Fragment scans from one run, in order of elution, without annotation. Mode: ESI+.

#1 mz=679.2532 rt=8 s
366.1401	263
365.1362	999
365.0846	30
338.1058	89
337.1048	555

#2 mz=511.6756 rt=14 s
383.1029	94
366.1109	80
365.1054	451
305.0728	320
265.0603	100
264.0645	120
263.0614	533
246.0529	85
245.0507	381
204.0870	387
203.0401	91
187.0454	115
186.0765	219
168.0659	300
144.0656	89
139.0585	84
138.0552	999
126.0555	121

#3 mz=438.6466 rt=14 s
305.0721	168
265.0599	83
263.0613	443
246.0530	92
245.0514	411
244.0669	97
204.0856	226
203.0397	125
187.0459	114
186.0765	112
185.0302	98
169.0348	93
168.0659	246
161.0295	127
144.0657	97
143.0214	103
138.0555	999
126.0555	98

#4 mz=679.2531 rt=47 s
367.1424	25
366.1405	219
365.1372	999
365.0694	24
338.1090	91
337.1043	470
116.0725	24

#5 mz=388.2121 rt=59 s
373.1977	60
355.1842	159
307.1692	143
248.1449	71
245.0792	43
231.1404	57
230.1384	999
213.1374	55
212.1280	100
170.0603	117
164.1078	77
116.0704	54

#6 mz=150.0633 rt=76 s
106.0370	52
105.0350	999
96.0533	31
95.0502	273
77.0393	250

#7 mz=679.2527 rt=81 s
367.1417	33
366.1389	223
365.1367	999
338.1093	105
337.1062	516
243.0973	21

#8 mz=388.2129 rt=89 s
373.2003	53
356.1853	30
355.1886	295
337.1782	37
307.1653	328
248.1494	114
242.1035	71
231.1426	77
230.1395	999
229.1569	78
212.1300	183
194.1175	38
194.0791	32
170.0805	90
164.1075	147
156.0668	30
128.1079	52
116.0712	130

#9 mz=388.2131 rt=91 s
373.2018	58
355.1875	263
337.1759	27
307.1668	285
248.1510	65
242.1036	40
231.1429	67
230.1391	999
229.1562	54
213.1355	28
212.1283	164
194.1172	42
170.1198	37
170.0803	32
164.1073	79
128.1067	56
116.0709	79
86.0971	30

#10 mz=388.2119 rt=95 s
373.1971	61
355.1884	274
337.1761	58
307.1671	289
248.1499	49
242.1027	68
231.1417	69
230.1386	999
229.1540	48
215.0238	36
212.1290	207
194.1166	40
170.0826	49
168.1022	42
164.1074	111
138.0555	36
128.1091	44
116.0704	108

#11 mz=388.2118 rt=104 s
373.1989	62
355.1875	248
337.1760	55
307.1653	213
248.1492	73
242.1049	56
231.1425	79
230.1398	999
215.0215	64
212.1278	125
197.0132	59
170.0800	86
164.1079	154
116.0714	101
105.0347	64

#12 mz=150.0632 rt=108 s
106.0373	70
105.0345	999
99.0060	46
96.0522	43
95.0494	281
77.0389	163

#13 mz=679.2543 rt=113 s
367.1432	28
366.1398	234
365.1363	999
338.1093	87
337.1058	563

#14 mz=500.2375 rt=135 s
385.1762	50
368.1685	35
367.1622	211
339.1704	221
337.1125	48
287.1074	80
286.1056	467
269.0966	104
268.0932	999
258.1097	318
240.0988	285
215.1402	45
185.0560	384
116.0704	169
74.0587	42
72.0847	77

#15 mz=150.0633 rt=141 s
150.0627	30
106.0396	91
105.0356	999
99.0043	42
95.0498	261
78.9976	34
77.0402	158

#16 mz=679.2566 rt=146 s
484.2821	66
367.1455	43
366.1423	252
365.1380	999
338.1111	107
337.1065	500
314.1769	26
214.1270	27
213.1244	192
205.0920	21
204.0870	100
186.0771	55
168.0655	97
138.0555	114

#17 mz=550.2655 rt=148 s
550.2578	115
436.2010	45
435.1991	220
417.1879	133
408.2018	53
407.2058	138
389.1969	81
338.1105	289
337.1069	999
323.1181	63
322.1164	393
305.1107	40
304.1071	358
294.1216	66
259.0898	28
236.0891	27
235.0836	280
233.0804	67

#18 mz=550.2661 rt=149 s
550.2645	128
436.1978	42
435.2012	199
417.1915	208
407.2071	158
389.1946	198
339.1146	75
338.1095	298
337.1067	999
337.0621	44
323.1201	115
322.1165	406
305.1069	91
304.1046	328
294.1225	76
236.0881	42
235.0847	377
233.0812	144

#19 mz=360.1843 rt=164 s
229.0980	260
196.0781	65
188.0716	48
184.0767	400
183.0923	161
170.0613	99
167.0778	57
164.0766	43
163.0762	999
156.1092	53
156.0804	70
149.0597	97
130.0634	86
116.0711	54
106.0390	69
105.0342	779

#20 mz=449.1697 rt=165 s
281.0934	29
271.1085	41
257.0948	35
245.0776	29
230.1017	146
229.0983	999
188.0712	98
185.0801	106
184.0766	860
183.0927	290
159.0941	37
156.0827	60
146.0603	66
131.0704	39
130.0651	198
129.0683	22
128.1085	36
86.0989	27

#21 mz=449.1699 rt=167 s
281.0927	24
271.1084	21
253.0998	36
245.0780	44
243.1176	22
230.1020	155
229.0986	999
188.0713	117
185.0802	144
184.0768	863
183.0928	267
159.0925	32
156.0819	70
146.0602	60
130.0659	256
129.0706	24
128.1078	34

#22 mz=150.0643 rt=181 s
143.0052	32
122.0176	33
106.0372	55
105.0362	999
96.0536	34
95.0502	391
77.0396	273

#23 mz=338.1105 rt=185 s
338.1108	541
216.0346	199
197.1314	823
135.0847	176
129.0656	389
116.0730	999
105.0352	208
86.0990	446

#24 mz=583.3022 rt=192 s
572.2468	98
404.2237	89
338.1134	231
337.1070	713
333.1474	169
323.1608	114
306.1845	94
305.1490	174
303.1357	84
275.1444	102
268.1623	136
267.1593	999
220.0602	247
215.1395	201
213.1242	247
197.1298	120
192.0650	80
116.0709	290

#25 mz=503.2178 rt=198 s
283.1467	29
257.0940	43
255.1501	28
231.1087	28
230.1002	143
229.0989	999
229.0651	41
227.1046	30
199.1078	28
188.0730	113
185.0793	98
184.0768	512
183.0933	198
181.0512	132
173.0587	34
159.0926	42
146.0598	42
130.0651	73

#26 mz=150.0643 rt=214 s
106.0393	135
105.0355	999
104.9988	29
99.0039	40
95.0498	365
77.0398	206

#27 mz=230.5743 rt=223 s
216.0289	90
215.0249	822
198.0181	39
197.0140	556
181.0397	45
180.0085	37
179.0032	300
163.0299	68
160.9922	133
150.0637	72
149.0613	479
145.0170	22
106.0385	90
105.0347	999
95.0508	125
77.0396	75

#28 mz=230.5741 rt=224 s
216.0273	35
215.0241	603
198.0179	34
197.0143	453
180.0061	31
179.0036	237
163.0302	48
160.9920	85
150.0648	72
149.0615	439
119.0034	27
117.0019	22
106.0385	94
105.0349	999
100.9920	24
95.0505	138
77.0403	52

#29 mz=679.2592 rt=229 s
367.1435	25
366.1440	252
365.1899	24
365.1394	999
338.1104	78
337.1069	531

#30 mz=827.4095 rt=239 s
827.4109	105
810.4006	67
809.4020	230
664.3409	91
663.3384	245
647.3428	74
645.3297	103
501.2877	150
483.2787	124
466.2668	197
465.2639	699
447.2553	152
437.2595	74
436.2565	329
435.2531	999
357.2428	149
294.2071	67
84.0834	75

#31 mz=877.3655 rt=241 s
374.1943	99
373.1893	404
356.1818	82
355.1783	273
325.1178	70
230.1483	113
229.1456	737
212.1378	156
211.1349	999
194.1266	92
193.1248	645
165.1300	101
163.0613	299
147.1181	91
145.0511	893
127.0405	199
97.0291	88
85.0296	101

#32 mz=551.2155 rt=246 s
548.3833	194
488.1739	254
487.1738	999
469.1613	509
407.2136	113
405.1782	90
389.2071	184
387.1661	213
339.1149	148
338.1117	406
337.1085	459
234.0847	89
213.9700	252
190.9553	213
172.9443	147
154.9336	102
136.9218	104
113.9626	116

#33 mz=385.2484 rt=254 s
385.2504	921
353.2508	216
308.1876	184
262.1846	113
210.1507	217
193.1244	210
175.1205	999
159.1193	109
158.0952	277
157.1048	106
147.1185	167
145.1032	119
133.1023	118
130.0996	170
116.0728	174
115.0893	106
112.0876	249
95.0630	104

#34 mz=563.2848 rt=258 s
563.2865	999
546.2760	82
545.2696	240
543.2003	32
528.2551	53
527.2618	142
445.2320	33
442.2586	36
427.2183	33
424.2328	31
406.2306	44
337.1081	263
299.1992	35
279.0864	130
251.1275	62
229.0687	31
164.0537	108

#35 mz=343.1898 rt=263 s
193.1247	63
175.1152	74
165.1299	42
164.0820	96
163.0770	959
147.1196	101
137.0591	46
133.1026	117
133.0614	78
131.0885	46
121.1031	44
119.0843	43
116.0338	58
109.0667	40
106.0373	104
105.0349	999
95.0504	39
74.0260	48

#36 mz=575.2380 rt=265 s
575.2386	999
573.3135	32
515.2121	59
489.1681	34
487.1768	44
469.1650	49
395.1735	92
367.1486	30
366.1455	97
365.1402	414
339.1193	34
338.1096	148
337.1096	586
285.0981	31
262.1174	42
261.1122	240
233.0799	49
203.0560	52

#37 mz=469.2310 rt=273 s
399.1200	127
371.2627	124
353.2526	171
313.1007	83
295.0898	110
293.2254	157
261.1139	999
258.1476	74
258.1042	385
233.0803	279
229.1609	88
225.1648	83
215.0285	158
197.0121	102
159.1189	75
149.0977	78
147.1185	104
105.0340	119

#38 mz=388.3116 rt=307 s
388.3116	941
312.2333	51
311.2260	257
215.0259	24
209.1941	108
191.1827	101
157.0536	31
149.1345	34
144.1027	150
135.1188	44
121.1015	47
111.1205	32
109.1039	53
107.0863	38
95.0879	50
86.0321	65
85.0302	999
83.0887	27

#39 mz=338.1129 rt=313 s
338.1139	999
285.0988	147
285.0724	171
215.0269	141
197.0148	313
147.1213	147
105.0360	649

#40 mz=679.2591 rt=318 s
367.1483	50
366.1436	229
365.1416	999
338.1125	97
337.1104	566

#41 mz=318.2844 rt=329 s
220.1801	148
219.1783	999
203.1437	82
150.0642	382
149.0615	488
106.0382	122
105.0352	267

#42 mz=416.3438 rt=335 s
416.3432	999
340.2639	44
339.2581	280
241.1527	42
237.2275	110
219.2140	80
163.1513	30
157.0482	36
149.1379	33
144.1044	75
135.1188	62
121.1015	34
111.1190	37
85.0307	484

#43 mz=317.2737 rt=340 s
150.0649	106
149.0620	999
106.0382	39
105.0352	380
97.1025	22
95.0503	22

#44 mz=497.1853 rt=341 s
497.1856	999
495.2666	26
385.1917	22
383.1058	21
382.1013	58
381.1006	318
381.0409	23
277.0775	25
251.1505	33
247.0399	33
234.0876	60
233.0822	320
197.0135	22

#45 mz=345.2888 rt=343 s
345.2903	61
286.2119	21
285.2093	147
183.1776	63
164.0810	31
163.0781	242
149.0626	46
144.1047	125
106.0378	27
105.0350	295
95.0864	33
86.0337	75
85.0300	999

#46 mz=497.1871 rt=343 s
497.1863	999
382.1022	48
381.0986	112
277.0728	179
233.0841	185
215.0248	43
105.0348	35

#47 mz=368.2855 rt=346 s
368.2852	562
366.1429	45
309.2153	46
207.1762	45
189.1670	101
180.9931	62
165.1667	37
152.9981	57
147.1197	49
144.1035	206
133.1028	44
123.1179	49
119.0866	53
109.1020	45
95.0865	74
86.0322	36
85.0307	999
81.0729	54

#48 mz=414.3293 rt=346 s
414.3273	83
263.0864	42
215.0275	56
188.0719	37
149.0617	68
141.1327	49
135.0828	211
133.0695	40
120.0906	122
119.0875	999
107.0865	105
91.0583	45
85.0311	61

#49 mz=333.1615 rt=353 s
215.0255	36
197.0179	32
150.0646	100
149.0623	999
105.0346	295

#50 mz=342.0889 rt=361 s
284.0352	29
283.0314	217
265.0196	47
239.0042	198
230.9979	74
212.9881	174
195.0138	105
194.9783	40
177.0026	46
168.9974	81
163.0781	75
150.9866	201
150.0666	61
149.0624	661
106.0396	81
105.0355	999
95.0503	59
77.0404	35

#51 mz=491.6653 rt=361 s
476.1186	81
475.1152	285
389.0980	92
372.0904	28
371.0874	123
345.0711	33
335.1057	123
334.1026	999
285.0699	91
273.0822	27
267.0585	64
215.0264	107
197.0155	70
179.0049	37
150.0658	60
149.0625	624
106.0389	33
105.0355	390

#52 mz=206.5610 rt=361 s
199.0162	42
197.0166	795
179.0031	450
168.9996	61
160.9951	227
151.9903	50
150.9867	217
106.0400	77
105.0364	999
105.0110	46
95.0509	323
78.0462	47
77.0407	202
56.9694	42

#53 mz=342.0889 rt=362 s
283.0316	194
265.0193	41
239.0040	205
231.0001	65
220.9953	42
212.9886	196
195.0138	115
194.9769	36
177.0037	40
168.9980	97
163.0782	82
150.9871	167
150.0662	59
149.0624	650
106.0394	74
105.0358	999
95.0511	59
77.0414	34

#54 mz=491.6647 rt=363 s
476.1192	88
475.1153	301
389.0984	106
372.0904	27
371.0873	134
345.0711	37
335.1054	127
334.1028	999
285.0696	94
273.0833	26
267.0594	66
215.0267	124
197.0160	76
179.0052	37
150.0658	72
149.0624	661
106.0396	35
105.0357	426

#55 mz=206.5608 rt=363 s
202.0231	36
198.0187	59
197.0158	877
184.0087	37
180.0068	36
179.0040	533
168.9978	109
160.9945	169
150.9877	181
117.0044	105
106.0395	144
105.0366	999
95.0500	248
77.0414	134

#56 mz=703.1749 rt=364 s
430.0826	20
425.0757	28
410.0622	36
409.0612	303
408.0679	207
407.0644	999
391.0515	43
390.0571	33
389.0538	146
371.0881	25
285.0693	48
267.0574	35
215.0261	27
149.0623	44

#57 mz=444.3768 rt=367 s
444.3772	999
407.0645	26
391.2473	24
373.2341	50
368.2923	37
367.2906	164
311.2263	28
269.1812	29
265.2583	61
255.1640	27
215.0264	39
149.1351	23
149.0634	51
144.1025	63
121.1039	32
109.1054	28
86.0337	22
85.0304	647

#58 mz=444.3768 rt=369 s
444.3786	999
407.0612	105
368.3033	53
367.2861	189
337.1085	50
311.2256	50
215.0275	64
153.1299	59
150.0628	50
149.0636	176
144.1055	167
121.1055	58
105.0355	136
95.0881	54
86.0352	59
85.0306	831

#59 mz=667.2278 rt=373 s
391.2424	81
374.2362	28
373.2332	168
371.2172	45
355.2263	45
353.1063	50
339.1134	37
338.1150	212
337.1109	999
261.1060	29
233.0842	52

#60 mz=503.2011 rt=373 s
389.0927	36
373.2322	62
285.0734	54
283.0833	31
282.0844	70
267.0589	42
197.0155	32
150.0665	109
149.0620	999
105.0356	137
99.0457	29

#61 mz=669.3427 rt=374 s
669.3455	108
392.2478	43
391.2436	195
375.2364	36
374.2344	102
373.2328	642
372.2210	34
371.2161	122
371.1104	26
355.2224	128
353.2127	27
353.1024	43
339.1136	26
338.1128	213
337.1112	999
261.1078	38
247.0949	29
233.0843	46

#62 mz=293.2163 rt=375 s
293.2169	999
215.0235	95
197.0152	88
179.0058	58
166.1354	49
165.1301	85
151.1161	191
105.0355	50
95.0513	190
91.0563	61

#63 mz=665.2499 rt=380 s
409.0644	23
408.0708	26
407.0634	93
371.2123	20
369.1956	24
367.1820	21
353.1336	31
352.1315	220
351.1271	999
338.1151	88
337.1112	595

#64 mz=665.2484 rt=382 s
407.0666	43
353.1325	23
352.1305	257
351.1267	999
339.1143	22
338.1141	172
337.1107	840

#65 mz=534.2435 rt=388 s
351.1525	24
194.0936	20
193.0889	90
150.0656	102
149.0627	999
113.0613	33
105.0354	100

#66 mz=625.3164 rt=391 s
623.0435	266
622.0408	999
558.0249	41
540.0180	107
477.9978	42
476.0062	29
455.9941	24
393.9794	25

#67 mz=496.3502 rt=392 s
496.3524	143
478.3422	28
313.2806	52
258.1162	30
185.0802	55
184.0772	999
125.0019	66
104.1091	213
86.0989	36

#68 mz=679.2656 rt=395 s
677.3519	41
659.3385	36
366.1463	135
365.1437	598
353.2073	68
339.1178	26
338.1156	202
337.1115	999
335.1966	68

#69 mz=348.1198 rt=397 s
215.0287	287
198.0206	89
197.0165	225
179.0049	129
164.0826	54
163.0789	140
160.9939	66
150.0626	67
149.0634	323
106.0384	64
105.0360	999

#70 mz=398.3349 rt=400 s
398.3340	832
380.3283	58
340.2612	59
339.2582	202
285.0703	68
215.0263	91
197.0179	122
179.0051	63
160.9980	70
149.1365	57
149.0626	196
144.1061	166
135.1228	63
111.0829	74
105.0353	121
95.0884	91
86.0334	66
85.0308	999

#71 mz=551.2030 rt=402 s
193.0900	60
163.0787	25
150.0656	122
149.0628	999
105.0353	94

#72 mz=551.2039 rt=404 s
548.3866	47
521.1558	87
504.1689	34
503.1500	155
399.1215	40
365.1418	33
363.1427	44
362.1360	240
333.1011	121
301.1182	60
215.0326	65
193.0896	54
164.0834	42
163.0783	316
150.0657	172
149.0624	999
105.0361	308

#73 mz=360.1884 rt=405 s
215.0272	112
197.0168	75
179.0053	42
164.0825	90
163.0789	999
106.0393	66
105.0359	958

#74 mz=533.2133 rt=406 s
522.1619	82
521.1597	278
505.1564	42
504.1518	226
503.1488	762
400.1230	122
399.1198	511
381.1095	151
363.1387	83
362.1361	717
301.1161	279
215.0273	163
197.0168	76
179.0059	49
164.0821	115
163.0789	999
106.0391	70
105.0357	959

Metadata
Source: Homo sapiens
Mass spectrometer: maXis
Preparation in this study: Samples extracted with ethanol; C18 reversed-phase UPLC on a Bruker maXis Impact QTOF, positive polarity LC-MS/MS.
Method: C18 RP-UPLC maXis Impact positive mode
Clinical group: healthy late preterm infant
Material: feces
Tags: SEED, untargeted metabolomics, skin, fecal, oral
